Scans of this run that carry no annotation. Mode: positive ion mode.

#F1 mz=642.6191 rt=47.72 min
strong (>30%): 369.2411
medium (5-30%): 109.0890 123.0670 146.9550 149.1770 161.1771 265.1890 341.4051 383.7990 465.7071 516.9100 607.6210 608.5300
weak (<5%): 67.0480 70.9810 85.0951 95.0151 120.9840 150.9471 186.1680 203.2060 230.0491 383.4460 430.4951 500.2121

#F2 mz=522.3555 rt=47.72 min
strong (>30%): 104.1120 184.1210
medium (5-30%): 56.9011 88.1220 95.0410 101.0670 153.0250 166.8890 220.1420 284.9700 299.0911 345.9840 359.0870 486.6871 504.1910 504.7151
weak (<5%): 285.8940 301.8840 325.8040 339.1350

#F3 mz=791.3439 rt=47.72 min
strong (>30%): 102.1340 184.0971
medium (5-30%): 103.0000 121.1040 184.9940 314.2480 315.1960 414.7620 438.8450 508.0800 549.9890 555.1430 652.7010 775.4370 776.3390
weak (<5%): 377.3220 383.1110 468.7170 525.7500

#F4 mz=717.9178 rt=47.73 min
strong (>30%): 386.8170 401.7631 428.7950 443.7470 470.9080 512.8651 516.8420 523.8280 580.9440 608.0891
medium (5-30%): 384.8200 400.6650 403.0640 442.8810 469.7960 481.8090 484.9351 485.5460 495.7721 498.8620 510.6991 511.9010 538.9590 545.0310 551.8381 565.8491 566.8940 593.8300

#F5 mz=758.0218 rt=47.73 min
strong (>30%): 184.0190 299.0500 553.0580
medium (5-30%): 149.0200 166.9810 239.0400 344.8831 354.9620 356.6841 359.0391 371.4410 384.7520 396.7530 399.6650 400.7570 415.0510 426.9510 429.0511 442.7500 468.8760 503.1240 510.9020 525.9711
weak (<5%): 86.0471 221.0830 225.2570 441.8120 585.0120

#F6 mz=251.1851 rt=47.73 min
strong (>30%): 56.8910 58.9391 60.0190 100.9841 102.1170 235.0761
medium (5-30%): 44.9200 69.0050 87.9940 89.0160 96.0731 121.0950 122.0980 135.1760 137.1240 148.9990 150.1561 151.9981 170.0560 177.9801 192.1060 195.9280 207.9910 209.0311 210.0690 224.0601 233.8810 234.2050

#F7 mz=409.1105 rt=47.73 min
strong (>30%): 228.9691 271.0330
medium (5-30%): 83.0701 87.9400 95.1220 101.0620 111.0390 121.0661 133.0800 148.9601 190.0301 225.2171 225.9090 231.1221 250.8600 288.8780 296.8990 299.2000 325.2020 339.0581 348.8590 352.3690 354.7350 356.9420 358.0270 363.1151 380.8711 382.9380

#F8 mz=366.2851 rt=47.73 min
strong (>30%): 56.9960 58.9280 88.0250 101.0051
medium (5-30%): 68.9340 71.0460 81.0331 86.0851 88.9211 97.0851 99.1010 105.0530 111.0860 114.1120 115.0321 157.1960 168.1190 175.1771 196.1661 204.0601 253.8211 270.1960 279.8880 280.3190 284.2881 285.1310 331.1320 349.1160

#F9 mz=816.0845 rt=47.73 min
strong (>30%): 184.0390
medium (5-30%): 84.0510 109.1050 185.0431 186.1071 396.4040 399.9611 482.1460 483.1070 536.9540 551.9901 568.2840 613.5250 647.0540 775.1110
weak (<5%): 85.9820 102.0760 312.3300 325.2280 427.7541 441.0831 478.6950 554.0610 557.9350 579.0060 584.1010 671.3080

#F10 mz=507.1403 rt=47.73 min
strong (>30%): 88.0960 123.0640 123.9830 381.6700 382.1230
medium (5-30%): 73.9280 89.0280 118.1060 184.9561 242.1260 244.1251 287.9071 323.8430 354.1351 367.2410 367.8411 384.7780 395.4750 410.2780 412.2550 422.1760 423.3720 423.7040 424.0560 444.1960 451.1611 490.3590 491.2530

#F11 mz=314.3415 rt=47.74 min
strong (>30%): 54.8971 81.0191 90.9771 92.0021 149.0570 225.1091
medium (5-30%): 57.0010 99.0620 149.9731
weak (<5%): 79.0021

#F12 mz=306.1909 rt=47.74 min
strong (>30%): 88.0370 99.0390
medium (5-30%): 112.8451
weak (<5%): 57.0071 227.0550

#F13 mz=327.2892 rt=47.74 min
strong (>30%): 99.0451 232.9720
medium (5-30%): 56.9440 59.0340 85.0401 88.1160 95.0560 109.1240 123.0190 152.0670 152.9910 170.9840 174.9921 215.0591 228.0690 229.0641 250.9870
weak (<5%): 120.9410 127.1411 191.1190 309.3160

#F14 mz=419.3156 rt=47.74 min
strong (>30%): 56.9990 71.0230 171.1300 172.1521
medium (5-30%): 57.9530 68.9940 72.0270 85.1110 86.0951 95.0440 111.1001 133.0650 149.0070 150.0440 151.0320 168.9610 201.8210 299.1721 340.3180 365.0780 375.1820 385.3520 398.3990 408.9040
weak (<5%): 98.9460 305.2281 390.0070 403.2110

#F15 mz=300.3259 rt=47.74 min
strong (>30%): 56.9650 70.9360 84.9490 86.1040 282.0100 284.0160
medium (5-30%): 57.9370 74.0050 84.0940 89.0531 95.0520 97.0531 99.8931 114.0730 132.9950 139.0241 142.8310 190.1261 211.8550 226.2850 228.1050 230.1830 239.9670 246.9230 254.0730 255.2280 257.2920 258.0521

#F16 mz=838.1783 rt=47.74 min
strong (>30%): 101.9941 183.9740
medium (5-30%): 140.1280 228.2371 265.1021 279.1700 346.9510 363.2371 384.6701 427.2010 434.3220 440.6660 484.9910 510.8350 512.4400 512.8980 529.5420 551.0590 551.8190 553.1041 558.0081 600.8570 652.9920 653.5940 655.4640 719.3360 721.7040 778.3030

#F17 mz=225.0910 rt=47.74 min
strong (>30%): 54.9081 83.0800
medium (5-30%): 73.0031

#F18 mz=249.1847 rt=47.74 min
strong (>30%): 56.9740 58.9491 81.0340 87.9860 101.0090 161.8130 162.1270 194.0591 204.0621 232.0710
medium (5-30%): 55.0401 70.0930 82.9380 83.8850 117.9840 127.1700 136.0391 137.9340 147.1421 161.0220 163.0880 175.9230 180.1730 191.0860 193.2241 205.9551 208.1291 221.8861

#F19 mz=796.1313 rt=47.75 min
strong (>30%): 102.1190
medium (5-30%): 184.1071 510.8750 525.9070 553.0220
weak (<5%): 585.0900

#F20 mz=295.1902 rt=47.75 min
strong (>30%): 225.0650
medium (5-30%): 57.0141 72.9700 91.0120 226.9771

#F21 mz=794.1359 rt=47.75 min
strong (>30%): 102.1090 184.0750
medium (5-30%): 86.0470 382.7480 481.8860 508.8330 509.3430 550.9120 582.7761
weak (<5%): 551.2560 555.8600 612.5560

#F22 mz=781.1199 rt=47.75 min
strong (>30%): 88.0270 184.0780 467.8170 524.8590 551.9710 584.0460
medium (5-30%): 89.0831 147.0350 242.0911 387.0000 397.9400 398.8461 424.8680 441.0580 482.8231 509.8461 515.7961 526.7500 540.6340 547.8151 550.9720 556.9401 576.7791 583.4870 597.3930 598.5820 619.5751 722.4501

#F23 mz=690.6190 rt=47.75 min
strong (>30%): 690.6251
medium (5-30%): 71.0931 81.0280 83.0300 85.0930 95.0991 97.0060 109.0830 121.0740 123.1060 135.0780 147.1160 160.9491 184.1310 189.0910 203.1530 215.2381 229.2551 231.0020 261.2400 273.0230 287.2881 506.8061 517.3691 521.9880 548.9020 581.1790
weak (<5%): 259.1161

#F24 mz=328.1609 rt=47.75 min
strong (>30%): 221.0790 225.0571 239.1360
medium (5-30%): 57.0080 72.9910 98.9100 111.0660 152.9620 227.0500

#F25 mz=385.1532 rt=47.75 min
strong (>30%): 72.9730 91.0350 222.9850 225.0540 227.0961 239.0831 241.1090 301.1140 358.7210
medium (5-30%): 74.0030 102.1101 148.9760 149.9470 151.0581 166.8620 168.9120 221.1510 221.9901 225.9870 228.9630 240.0441 297.3000 298.1891 299.2730 313.1501 315.1080 327.0500 369.2860

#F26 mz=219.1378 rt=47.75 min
strong (>30%): 100.0820 112.0531 156.0811 174.0520
medium (5-30%): 54.9691 55.9510 83.0810 84.0561 101.1391 110.9621 113.1150 129.1521 130.0840 133.9850 154.9800 173.0810 175.9391 202.9440
weak (<5%): 69.0990 94.9640 119.0910 146.9730 159.9641 161.0471 161.9720 199.9321

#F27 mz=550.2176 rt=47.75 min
strong (>30%): 356.7981 384.6720 426.8280 468.8430
medium (5-30%): 222.1010 239.1451 240.1021 510.9391
weak (<5%): 221.1410 223.0921 240.9660 355.9310 372.1551 425.8180

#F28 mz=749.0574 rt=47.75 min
strong (>30%): 80.9651 184.0520 227.2800 314.2000 341.0130 373.1760 376.9621 401.8310 411.2540 424.9180 441.8800 469.0030 489.8260 498.0520 510.9610 513.2250 515.0240 515.9270 517.0370 529.9960 542.4700 551.7390 596.8910 603.8480 648.8990 665.2640 689.2290 713.8150

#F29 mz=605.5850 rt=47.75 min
strong (>30%): 95.1110 299.2950 346.3960 570.6370
medium (5-30%): 67.0020 69.0060 70.9820 81.0280 83.0331 84.9650 109.1160 111.1111 121.0170 135.0270 137.1600 149.0511 225.2781 264.3220 265.3110 415.3921 415.7730 430.0850 457.9010 459.7440 514.8670 521.8340
weak (<5%): 401.8670 528.6510

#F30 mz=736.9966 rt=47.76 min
strong (>30%): 74.0570 88.1240 385.0790 426.8020 468.8550 483.7881 510.9110 525.8370 552.7570 553.1990 584.9271 619.8550 658.9900
medium (5-30%): 383.6750 395.2570 400.7900 414.9280 441.7591 442.8961 469.2120 482.7551 504.5610 538.0520 591.6760 616.7630 619.2780 621.9230 683.8540

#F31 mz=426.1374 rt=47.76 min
strong (>30%): 228.9570 355.7890
medium (5-30%): 89.0730 100.9981 102.0490 271.0581 349.0300 354.6880 370.0210 383.9070
weak (<5%): 56.9431

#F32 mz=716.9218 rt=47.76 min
strong (>30%): 385.6631 426.7180 427.7980 442.7110 469.8980 484.7760 511.9750 515.8110 579.9170 606.8721
medium (5-30%): 355.7440 356.6651 357.7191 383.6551 385.0550 399.9261 400.6610 401.7370 441.6610 485.8190 494.8090 495.1240 510.8231 543.7350 544.0710 565.0030 592.9260 675.0780

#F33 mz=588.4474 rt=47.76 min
strong (>30%): 102.1081 202.1540 371.8361 521.5580
medium (5-30%): 84.9550 85.9981 94.9571 118.9970 120.9910 149.1910 232.8990 252.1771 285.1360 299.2151 313.3420 315.2301 337.0390 363.0080 380.8680 398.9561 413.6970 425.4600 445.3290 477.0311 512.5480 517.1650 545.5980 556.0280

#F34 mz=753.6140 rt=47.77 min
strong (>30%): 184.1380
medium (5-30%): 185.0871 186.1061
weak (<5%): 570.4850

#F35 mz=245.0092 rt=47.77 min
strong (>30%): 54.9660 55.8900 84.0400 99.1230 118.9890 145.0170 160.9540 162.9820 199.0770 217.0460
medium (5-30%): 56.9131 69.0400 80.8740 93.0800 95.0530 105.0461 107.0710 109.0110 125.0260 133.1111 135.1490 143.1440 170.9760 183.1640 185.0641 189.0540 209.0281 227.0821

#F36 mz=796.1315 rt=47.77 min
strong (>30%): 103.0730 184.1150 512.8721 546.4500 554.7310 555.0920 586.7711 587.1020 604.0311
medium (5-30%): 87.9460 339.2040 357.8491 385.6660 448.8780 507.8740 517.8831 527.8431 528.9290 532.9581 546.0760 553.1711 558.6020 586.1511 630.2100 672.5970 683.5310 719.7850 738.5601

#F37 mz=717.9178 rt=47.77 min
strong (>30%): 184.0691 401.8030 429.7310 443.8510 511.9611 513.8331 524.7120 566.9090 581.8420
medium (5-30%): 88.0820 384.6821 400.7790 426.8381 427.7701 444.7390 468.7990 469.7661 470.8641 471.9741 496.9820 499.7931 517.9770 528.7250 538.9430 551.2560 567.6100 608.8840 658.7830

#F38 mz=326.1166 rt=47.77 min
strong (>30%): 58.9411 241.9850
medium (5-30%): 57.0210 87.9940 117.0410 121.0410 175.0190 183.0190 283.9640
weak (<5%): 89.1030 266.1530

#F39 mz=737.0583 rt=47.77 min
strong (>30%): 102.0490 468.8960 552.9010 658.8460
medium (5-30%): 73.9970 356.8860 384.7100 385.0620 400.4470 414.7420 426.8500 441.7421 455.9371 482.7250 483.1370 483.7530 484.2530 509.7470 510.9890 525.6511 525.9531 537.8810 553.3530 557.9040 584.7400 602.1600 619.9410 659.3190

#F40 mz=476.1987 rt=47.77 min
strong (>30%): 88.0721 142.1300 241.1330 372.1090
medium (5-30%): 89.1160 149.0131 167.0100 167.9730 202.1571 221.0121 222.1181 223.0571 226.0080 227.0471 228.1141 238.9840 239.8601 240.1600 284.9100 297.0330 298.0410 299.0230 300.1281 300.9821 301.8551 302.2130 334.7860 412.4830

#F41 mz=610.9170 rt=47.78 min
strong (>30%): 355.0920 356.1151
medium (5-30%): 90.9761 150.0961 221.0111 222.0720 239.0251 285.0580 286.0141 295.8570 298.9330 299.8741 300.2330 344.9910 356.8620 374.0601 384.3580 384.8400 399.3501 416.1420 427.1440 455.7230 462.7040 483.5490 510.9360 514.8571 542.8370 590.8380

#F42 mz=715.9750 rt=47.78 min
strong (>30%): 386.9540 401.8930 428.8100 443.8680 470.8730 484.8510 485.8350 512.9891 516.7740 523.7651 565.8710 580.8810 608.0780
medium (5-30%): 356.7470 358.6630 384.7350 400.0070 400.6850 427.7520 442.8920 469.8421 495.7700 496.1350 496.8430 497.5760 498.7991 544.7791 593.9450

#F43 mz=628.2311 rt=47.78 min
strong (>30%): 102.1241 149.0960 167.0050 222.1300 223.1040 225.0670 227.1420 228.1250 239.1041 240.0600 241.0071 242.0770 243.0331 284.9901 297.0270 300.9731 354.9771 428.9100
medium (5-30%): 72.9290 89.1240 221.0830 295.1571 299.1550 368.6560 371.2480 437.7500 440.2000 610.4030

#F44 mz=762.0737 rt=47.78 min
strong (>30%): 88.0690 102.1071 184.0661
medium (5-30%): 109.1161 185.0911 221.0311 241.1820 251.0291 300.1120 301.0191 327.9370 367.2160 373.1180 404.0590 417.9380 494.7150 503.4720 506.0570 510.9720 511.6990 514.7480 556.0161 556.9700 565.2231 619.1221 683.9100 701.8550 736.3990

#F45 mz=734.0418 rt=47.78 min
strong (>30%): 102.1080
medium (5-30%): 74.0220 88.0260 399.7970 425.7170 467.8350 470.9060 481.3900 483.1451 512.7670 513.1490 525.0050 551.9910 584.0290 608.3630 621.0571 658.0970
weak (<5%): 103.0880 358.8810 366.7210 383.7740 419.8210 459.7040 469.8310 509.9480 517.8121

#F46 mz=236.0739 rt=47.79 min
strong (>30%): 56.9460 95.0480 140.9640 180.1550 219.0390
medium (5-30%): 55.9150 57.9410 58.9681 73.9400 77.0031 102.0200 104.0030 105.0480 107.1101 119.0740 123.0360 133.1011 135.0701 158.8810 176.0290 178.9900 180.8960 193.9771 218.1981
weak (<5%): 93.0891 162.9050 171.0951 200.0700

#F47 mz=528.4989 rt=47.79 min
strong (>30%): 102.0591 104.0980 184.0681
weak (<5%): 511.4540

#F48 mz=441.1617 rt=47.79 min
strong (>30%): 99.0270 352.1400
medium (5-30%): 356.4270 356.8550 371.0170 381.2370

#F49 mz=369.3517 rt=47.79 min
strong (>30%): 101.0641 111.0431 129.0921 147.0700 285.0731
medium (5-30%): 56.9981 71.0721 73.0210 91.0181 149.0430 167.0311 268.9771 299.0400 300.9770 355.0520 357.7350
weak (<5%): 54.9820 83.0611

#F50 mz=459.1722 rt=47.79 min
strong (>30%): 73.0770 148.9800 149.9620 158.9770 166.9931 221.0021 222.1090 225.0170 226.1630 239.1100 240.0191 296.0930 299.0120 300.0240 383.2440
medium (5-30%): 57.0470 73.9470 91.0550 102.0540 168.0031 225.8570 226.9570 228.0831 282.2230 286.0511 292.6890 370.0441 400.8531

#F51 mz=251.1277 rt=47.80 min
strong (>30%): 58.9201 148.9910
medium (5-30%): 56.9250 95.0761 98.8891 117.0101 119.9770 152.9391 163.1030 191.1131 195.1231 233.0320
weak (<5%): 177.0041 209.0531

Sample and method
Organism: Homo sapiens
Acquired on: Orbitrap Eclipse
Method: MS/MS in quadrupole linear ion trap
Material: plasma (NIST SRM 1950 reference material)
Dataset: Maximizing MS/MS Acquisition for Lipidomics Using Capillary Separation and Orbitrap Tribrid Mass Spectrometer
